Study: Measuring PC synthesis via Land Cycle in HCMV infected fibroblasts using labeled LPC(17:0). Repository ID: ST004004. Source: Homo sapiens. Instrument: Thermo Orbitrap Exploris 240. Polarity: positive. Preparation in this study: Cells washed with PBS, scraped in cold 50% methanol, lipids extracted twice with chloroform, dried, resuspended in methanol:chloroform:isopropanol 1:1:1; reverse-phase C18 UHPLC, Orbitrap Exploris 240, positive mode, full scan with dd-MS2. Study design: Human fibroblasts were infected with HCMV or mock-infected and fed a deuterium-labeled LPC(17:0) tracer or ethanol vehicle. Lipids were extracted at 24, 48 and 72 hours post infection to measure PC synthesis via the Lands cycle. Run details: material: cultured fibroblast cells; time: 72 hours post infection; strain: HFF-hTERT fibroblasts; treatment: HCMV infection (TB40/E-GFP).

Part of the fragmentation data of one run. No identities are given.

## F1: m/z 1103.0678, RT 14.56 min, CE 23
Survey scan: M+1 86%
over 30%: [136.003, 292.709, 326.901, 364.952, 743.276, 998.345, 1033.322]

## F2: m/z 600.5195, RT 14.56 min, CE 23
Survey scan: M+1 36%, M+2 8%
over 30%: [74.403, 184.484]

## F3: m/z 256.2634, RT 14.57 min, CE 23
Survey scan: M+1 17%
over 30%: [256.263]
up to 5%: [256.185]

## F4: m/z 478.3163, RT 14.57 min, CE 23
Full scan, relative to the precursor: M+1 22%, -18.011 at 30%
over 30%: [64.068, 98.052, 253.942, 298.803, 461.725]

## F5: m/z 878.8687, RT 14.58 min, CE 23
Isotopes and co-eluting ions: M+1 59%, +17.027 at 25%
over 30%: [577.519, 578.523, 579.534, 605.548]
5 to 30%: [102.128, 198.883, 283.060, 335.359]

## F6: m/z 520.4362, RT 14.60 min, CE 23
over 30%: [82.966, 98.063, 150.020, 152.875, 154.924, 177.825, 181.985, 266.213, 299.061]

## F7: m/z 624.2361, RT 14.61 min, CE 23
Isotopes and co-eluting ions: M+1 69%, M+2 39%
over 30%: [212.161, 239.095, 246.961, 254.947, 273.710, 297.265, 404.470]

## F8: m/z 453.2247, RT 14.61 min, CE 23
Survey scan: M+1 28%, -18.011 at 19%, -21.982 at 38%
over 30%: [453.224]
5 to 30%: [57.070, 81.070, 95.086, 123.117, 155.143, 183.175]
up to 5%: [99.080, 161.095, 212.068, 279.193]

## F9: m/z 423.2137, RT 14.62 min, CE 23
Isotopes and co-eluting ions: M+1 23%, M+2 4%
over 30%: [423.214]
up to 5%: [77.990, 88.112, 89.060, 95.082, 126.072, 177.112, 230.913, 276.862, 314.924, 317.253, 346.293]

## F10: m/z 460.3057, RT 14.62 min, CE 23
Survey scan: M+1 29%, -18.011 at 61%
over 30%: [83.047, 138.969, 153.030, 170.153, 285.856]

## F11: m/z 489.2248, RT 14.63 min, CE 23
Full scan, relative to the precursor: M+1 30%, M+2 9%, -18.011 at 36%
over 30%: [489.225]
up to 5%: [140.012, 147.918, 192.886, 237.134, 279.788, 377.187, 418.996, 433.251]

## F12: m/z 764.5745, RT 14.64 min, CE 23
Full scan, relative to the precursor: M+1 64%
over 30%: [102.128]
5 to 30%: [189.150, 386.070, 607.391, 663.454, 674.412, 754.881]
up to 5%: [80.869, 87.968, 221.048]

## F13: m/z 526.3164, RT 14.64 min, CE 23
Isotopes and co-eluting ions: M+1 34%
over 30%: [202.066, 327.201, 441.227]
5 to 30%: [107.967, 254.787, 382.377, 461.298, 478.124, 488.884]

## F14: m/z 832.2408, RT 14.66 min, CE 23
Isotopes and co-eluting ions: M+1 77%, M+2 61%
over 30%: [355.070]
5 to 30%: [99.110, 133.124, 149.045, 166.006, 173.162, 221.085, 223.055, 237.779, 239.095, 281.052, 299.062, 305.145, 341.275, 348.806, 359.029, 379.019, 415.034, 429.089, 437.345, 451.833, 503.107, 524.337, 565.913]

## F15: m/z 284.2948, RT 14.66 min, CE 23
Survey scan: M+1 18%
over 30%: [284.295]

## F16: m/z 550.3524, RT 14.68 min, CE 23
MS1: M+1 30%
over 30%: [72.018, 103.933, 127.935, 202.065, 521.718]

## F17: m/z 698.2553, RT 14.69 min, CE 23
over 30%: [102.128, 221.085, 239.095, 295.103, 369.122, 397.332, 509.456]
5 to 30%: [88.089, 114.101, 151.855, 157.885, 537.488, 543.282]

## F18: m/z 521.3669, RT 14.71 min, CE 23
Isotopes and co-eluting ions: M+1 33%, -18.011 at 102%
over 30%: [103.013, 117.081, 170.891, 188.974, 197.036, 199.248, 365.236]

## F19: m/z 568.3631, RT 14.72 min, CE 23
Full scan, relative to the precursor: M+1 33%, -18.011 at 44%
over 30%: [71.996, 144.057, 418.199, 483.270, 491.941, 559.615, 563.387]

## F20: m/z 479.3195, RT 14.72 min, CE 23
over 30%: [77.204, 103.359, 104.836, 109.113, 113.129, 130.654]

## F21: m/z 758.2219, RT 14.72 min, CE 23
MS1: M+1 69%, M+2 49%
over 30%: [299.062, 415.036, 429.088, 503.107]
5 to 30%: [149.045, 167.056, 184.074, 221.085, 225.042, 239.095, 281.051, 341.020, 355.069, 359.028, 758.222]
up to 5%: [94.124, 108.116, 121.955, 148.006, 237.883, 243.018, 313.115, 418.995, 491.983, 580.476]

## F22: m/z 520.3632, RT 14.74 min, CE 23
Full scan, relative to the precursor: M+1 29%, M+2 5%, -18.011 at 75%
over 30%: [83.076, 102.996, 114.038, 134.905, 220.859]

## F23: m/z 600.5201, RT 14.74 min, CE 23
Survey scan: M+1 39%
over 30%: [89.060, 109.877, 229.024, 415.257, 448.170, 508.752, 561.071]

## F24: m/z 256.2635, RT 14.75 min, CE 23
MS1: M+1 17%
over 30%: [256.263]
up to 5%: [256.186]

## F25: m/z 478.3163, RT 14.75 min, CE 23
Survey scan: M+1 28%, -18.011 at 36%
over 30%: [67.010, 67.018, 77.086, 97.954, 104.933, 179.785, 184.812, 222.150, 350.223]

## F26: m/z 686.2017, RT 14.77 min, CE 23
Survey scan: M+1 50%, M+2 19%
over 30%: [355.070, 357.067, 429.088, 430.089, 431.087]
5 to 30%: [221.084, 225.043, 239.095, 297.101, 341.020, 356.070, 359.029, 360.028, 361.026, 491.048, 585.226, 686.200]
up to 5%: [198.215, 218.795]

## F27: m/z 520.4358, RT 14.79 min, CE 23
over 30%: [63.047, 166.190, 202.065, 249.114, 445.692, 511.420]

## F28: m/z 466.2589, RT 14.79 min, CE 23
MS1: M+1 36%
over 30%: [174.062, 224.126, 245.200]

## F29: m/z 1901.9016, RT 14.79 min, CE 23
over 30%: [280.388, 772.196, 1247.583]

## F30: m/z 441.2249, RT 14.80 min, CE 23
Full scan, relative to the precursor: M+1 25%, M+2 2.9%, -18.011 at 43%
over 30%: [441.224]
5 to 30%: [441.190, 441.294]

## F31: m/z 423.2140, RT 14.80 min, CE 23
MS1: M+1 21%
over 30%: [423.214]
up to 5%: [71.994, 87.043, 89.060, 108.998, 128.885, 167.949, 177.113, 226.977, 351.936]

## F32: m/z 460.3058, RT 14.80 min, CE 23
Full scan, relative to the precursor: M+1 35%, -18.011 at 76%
over 30%: [55.421, 57.815, 57.976, 66.207, 67.101, 73.742, 76.869, 111.150, 116.345, 139.731, 174.428]

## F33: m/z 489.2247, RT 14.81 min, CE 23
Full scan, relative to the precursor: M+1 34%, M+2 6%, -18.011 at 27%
over 30%: [489.225]
up to 5%: [61.967, 69.052, 84.991, 100.929, 108.122, 120.867, 178.895, 377.189, 418.996, 433.251]

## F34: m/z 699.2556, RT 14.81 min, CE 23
over 30%: [102.128, 509.456, 537.489]
5 to 30%: [87.100, 197.100, 397.331, 454.396, 510.459, 589.895, 663.093, 691.493]

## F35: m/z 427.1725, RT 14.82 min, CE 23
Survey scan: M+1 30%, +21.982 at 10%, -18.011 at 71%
over 30%: [427.173]
up to 5%: [88.947, 108.924, 168.842, 202.066, 219.225, 265.703, 326.715, 347.928]

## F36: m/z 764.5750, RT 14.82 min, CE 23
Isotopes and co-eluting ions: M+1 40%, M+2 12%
over 30%: [102.128]
5 to 30%: [607.389, 663.452]
up to 5%: [90.977, 96.978, 138.870, 177.044, 268.184, 291.246, 346.363, 432.740]

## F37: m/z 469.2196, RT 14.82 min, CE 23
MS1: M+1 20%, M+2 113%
over 30%: [469.219]
5 to 30%: [202.065]
up to 5%: [211.957, 230.852, 230.940, 235.933, 240.929, 249.128, 309.969, 440.516]

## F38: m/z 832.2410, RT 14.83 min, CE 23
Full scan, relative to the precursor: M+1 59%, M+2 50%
over 30%: [355.070]
5 to 30%: [92.074, 115.097, 221.084, 239.095, 281.051, 299.062, 336.339, 339.801, 359.030, 415.036, 429.089, 503.106, 522.539, 572.894, 595.007, 695.235, 707.121]

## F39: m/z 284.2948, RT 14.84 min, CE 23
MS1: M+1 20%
over 30%: [284.295]

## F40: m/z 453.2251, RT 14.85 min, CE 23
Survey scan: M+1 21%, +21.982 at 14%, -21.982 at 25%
over 30%: [453.224]
5 to 30%: [57.070, 71.085, 81.070]
up to 5%: [85.101, 94.001, 95.086, 96.951, 133.086, 133.967, 155.143, 184.066, 207.087, 390.439]

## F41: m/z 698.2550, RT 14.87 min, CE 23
over 30%: [102.128, 239.095, 295.104, 509.455]
5 to 30%: [108.032, 153.850, 221.085, 299.064, 355.071, 369.122, 397.331, 481.425, 537.489, 576.855, 588.802]

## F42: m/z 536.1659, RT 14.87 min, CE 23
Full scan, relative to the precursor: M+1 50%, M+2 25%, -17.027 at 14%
over 30%: [299.062, 415.039, 503.106]
5 to 30%: [66.989, 83.917, 84.867, 108.925, 178.877, 196.902, 281.053, 303.725, 319.025, 359.865, 440.828, 459.746]

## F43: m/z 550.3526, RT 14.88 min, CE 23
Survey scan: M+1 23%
over 30%: [74.905, 104.081, 108.081, 287.312, 318.042]

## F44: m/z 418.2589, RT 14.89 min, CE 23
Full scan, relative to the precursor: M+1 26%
over 30%: [63.941, 133.988, 168.077, 314.058, 418.259]

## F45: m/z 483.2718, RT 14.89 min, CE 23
over 30%: [107.967, 399.178, 467.358]
5 to 30%: [70.952, 133.086, 149.913, 153.803, 177.112, 193.967, 374.925]

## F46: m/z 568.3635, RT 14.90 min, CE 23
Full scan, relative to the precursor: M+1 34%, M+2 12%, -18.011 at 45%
over 30%: [114.106, 288.247, 321.303, 354.974, 400.360, 483.270, 491.276, 560.610]

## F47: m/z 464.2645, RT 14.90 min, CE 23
over 30%: [52.585, 52.788, 57.519, 64.594, 72.953, 80.134, 91.616, 126.728, 166.364, 194.863, 242.618, 304.639]

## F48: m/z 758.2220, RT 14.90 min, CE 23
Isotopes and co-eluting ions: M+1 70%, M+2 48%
over 30%: [299.062, 355.070, 359.029, 415.036, 429.089, 503.108]
5 to 30%: [149.045, 167.056, 184.074, 221.084, 225.043, 239.095, 281.051, 341.019, 355.044, 758.222]
up to 5%: [91.058, 122.079, 150.979, 196.774, 236.124, 285.010, 295.104, 369.122, 434.681, 754.705]

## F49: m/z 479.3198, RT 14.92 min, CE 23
over 30%: [69.050, 96.090, 108.054, 312.690]

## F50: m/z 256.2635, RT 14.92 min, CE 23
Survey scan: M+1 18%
over 30%: [256.263]

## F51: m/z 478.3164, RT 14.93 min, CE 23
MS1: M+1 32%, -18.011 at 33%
over 30%: [113.904, 184.115, 307.846, 360.308]
